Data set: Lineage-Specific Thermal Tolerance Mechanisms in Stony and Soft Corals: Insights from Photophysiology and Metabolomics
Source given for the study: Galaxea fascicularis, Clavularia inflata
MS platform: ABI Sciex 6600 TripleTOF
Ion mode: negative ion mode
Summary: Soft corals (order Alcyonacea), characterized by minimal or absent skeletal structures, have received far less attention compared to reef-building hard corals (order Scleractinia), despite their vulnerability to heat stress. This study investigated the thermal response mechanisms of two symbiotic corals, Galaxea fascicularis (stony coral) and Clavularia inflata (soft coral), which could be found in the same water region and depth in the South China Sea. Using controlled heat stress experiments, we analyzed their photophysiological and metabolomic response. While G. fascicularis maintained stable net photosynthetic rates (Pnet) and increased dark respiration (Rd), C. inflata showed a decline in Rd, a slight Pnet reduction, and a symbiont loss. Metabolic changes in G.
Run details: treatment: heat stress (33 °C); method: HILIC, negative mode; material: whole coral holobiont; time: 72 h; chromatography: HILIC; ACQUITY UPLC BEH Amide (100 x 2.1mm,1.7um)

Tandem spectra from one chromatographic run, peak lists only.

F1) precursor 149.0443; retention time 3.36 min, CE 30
{add_peak(59.014, 100)}

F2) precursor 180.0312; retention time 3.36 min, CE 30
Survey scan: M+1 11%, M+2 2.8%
{add_peak(79.959, 100)}

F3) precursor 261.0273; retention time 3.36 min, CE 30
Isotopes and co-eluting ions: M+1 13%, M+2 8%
{add_peak(59.015, 12) | add_peak(201.005, 100)}

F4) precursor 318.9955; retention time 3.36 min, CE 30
{add_peak(44.999, 12) | add_peak(59.013, 17) | add_peak(59.021, 14) | add_peak(61.992, 52) | add_peak(117.023, 48) | add_peak(158.965, 33) | add_peak(161.009, 45) | add_peak(176.976, 100) | add_peak(216.945, 13) | add_peak(216.997, 39) | add_peak(240.993, 14)}

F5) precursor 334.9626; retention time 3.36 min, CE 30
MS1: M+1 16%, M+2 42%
{add_peak(155.013, 41) | add_peak(232.933, 100)}

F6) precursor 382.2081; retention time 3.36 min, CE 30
{add_peak(129.049, 100) | add_peak(147.057, 18) | add_peak(261.961, 47)}

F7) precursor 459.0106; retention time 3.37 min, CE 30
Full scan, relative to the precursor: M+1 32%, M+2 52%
{add_peak(159.013, 25) | add_peak(217.001, 41) | add_peak(299.010, 9) | add_peak(301.021, 100) | add_peak(316.992, 18) | add_peak(317.009, 27) | add_peak(396.946, 30)}

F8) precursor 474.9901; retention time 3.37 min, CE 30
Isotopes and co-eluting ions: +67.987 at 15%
{add_peak(61.992, 4) | add_peak(114.050, 5) | add_peak(217.001, 53) | add_peak(217.018, 8) | add_peak(298.994, 18) | add_peak(314.969, 36) | add_peak(316.992, 18) | add_peak(317.010, 100) | add_peak(332.984, 19)}

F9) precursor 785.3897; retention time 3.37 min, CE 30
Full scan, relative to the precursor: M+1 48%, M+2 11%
{add_peak(235.075, 9) | add_peak(327.231, 40) | add_peak(397.133, 100) | add_peak(415.133, 20) | add_peak(415.147, 17) | add_peak(725.372, 99)}

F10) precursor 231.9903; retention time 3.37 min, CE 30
{add_peak(61.991, 95) | add_peak(108.042, 100)}

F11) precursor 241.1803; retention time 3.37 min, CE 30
{add_peak(59.014, 96) | add_peak(67.570, 77) | add_peak(114.975, 100)}

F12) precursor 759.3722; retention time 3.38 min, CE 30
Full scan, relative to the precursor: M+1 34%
{add_peak(235.083, 2) | add_peak(301.215, 47) | add_peak(397.138, 100) | add_peak(415.145, 35) | add_peak(699.329, 22) | add_peak(699.359, 22)}

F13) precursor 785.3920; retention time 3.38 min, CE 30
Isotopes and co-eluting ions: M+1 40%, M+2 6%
{add_peak(61.989, 5) | add_peak(327.232, 40) | add_peak(397.132, 100) | add_peak(415.141, 66) | add_peak(725.372, 28)}

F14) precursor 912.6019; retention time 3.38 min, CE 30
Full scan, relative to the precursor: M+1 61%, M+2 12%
{add_peak(912.603, 100) | add_peak(912.677, 2)}

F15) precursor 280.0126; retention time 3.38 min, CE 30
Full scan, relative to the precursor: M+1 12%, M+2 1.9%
{add_peak(61.989, 33) | add_peak(78.035, 100) | add_peak(122.026, 92)}

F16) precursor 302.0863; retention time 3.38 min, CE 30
{add_peak(59.014, 24) | add_peak(78.037, 47) | add_peak(122.026, 100) | add_peak(159.007, 10) | add_peak(160.020, 32) | add_peak(201.032, 14) | add_peak(202.031, 25)}

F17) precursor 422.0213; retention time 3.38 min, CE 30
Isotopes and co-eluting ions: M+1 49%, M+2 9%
{add_peak(122.028, 100) | add_peak(236.023, 51) | add_peak(264.032, 53) | add_peak(280.008, 96)}

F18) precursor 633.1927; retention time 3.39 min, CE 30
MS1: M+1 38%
{add_peak(61.987, 3) | add_peak(533.165, 23) | add_peak(557.167, 100) | add_peak(557.184, 48)}

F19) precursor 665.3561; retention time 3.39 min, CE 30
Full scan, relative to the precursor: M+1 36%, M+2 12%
{add_peak(122.025, 4) | add_peak(436.221, 8) | add_peak(621.318, 36) | add_peak(621.344, 100)}

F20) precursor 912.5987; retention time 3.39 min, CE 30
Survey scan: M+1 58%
{add_peak(179.055, 1) | add_peak(221.071, 1) | add_peak(750.525, 2) | add_peak(912.604, 100)}

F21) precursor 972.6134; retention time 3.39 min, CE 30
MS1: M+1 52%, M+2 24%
{add_peak(912.607, 100)}

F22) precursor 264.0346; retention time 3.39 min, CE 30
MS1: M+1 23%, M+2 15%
{add_peak(78.036, 100) | add_peak(122.024, 58)}

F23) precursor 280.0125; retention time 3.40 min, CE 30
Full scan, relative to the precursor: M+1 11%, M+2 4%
{add_peak(61.989, 26) | add_peak(78.035, 100) | add_peak(122.025, 70)}

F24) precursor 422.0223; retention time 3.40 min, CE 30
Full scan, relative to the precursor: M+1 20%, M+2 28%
{add_peak(122.024, 29) | add_peak(264.038, 22) | add_peak(264.050, 16) | add_peak(280.016, 100)}

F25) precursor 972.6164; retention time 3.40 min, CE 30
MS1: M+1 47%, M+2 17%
{add_peak(912.611, 100)}

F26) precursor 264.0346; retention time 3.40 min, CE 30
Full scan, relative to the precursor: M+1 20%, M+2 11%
{add_peak(61.989, 13) | add_peak(78.036, 100) | add_peak(121.643, 4) | add_peak(122.024, 92)}

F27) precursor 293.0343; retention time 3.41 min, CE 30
{add_peak(151.026, 100) | add_peak(221.149, 14)}

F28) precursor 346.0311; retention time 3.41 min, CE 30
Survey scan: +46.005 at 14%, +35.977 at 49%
{add_peak(59.015, 23) | add_peak(61.989, 36) | add_peak(203.024, 100)}

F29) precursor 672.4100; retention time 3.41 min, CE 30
{add_peak(71.013, 2) | add_peak(144.065, 9) | add_peak(188.060, 7) | add_peak(190.071, 12) | add_peak(262.091, 70) | add_peak(273.179, 6) | add_peak(274.192, 3) | add_peak(397.123, 7) | add_peak(415.143, 58) | add_peak(416.135, 22) | add_peak(416.155, 15) | add_peak(672.412, 100)}

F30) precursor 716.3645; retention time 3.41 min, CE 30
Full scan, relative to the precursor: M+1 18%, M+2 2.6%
{add_peak(61.988, 100) | add_peak(122.023, 17) | add_peak(397.125, 26)}
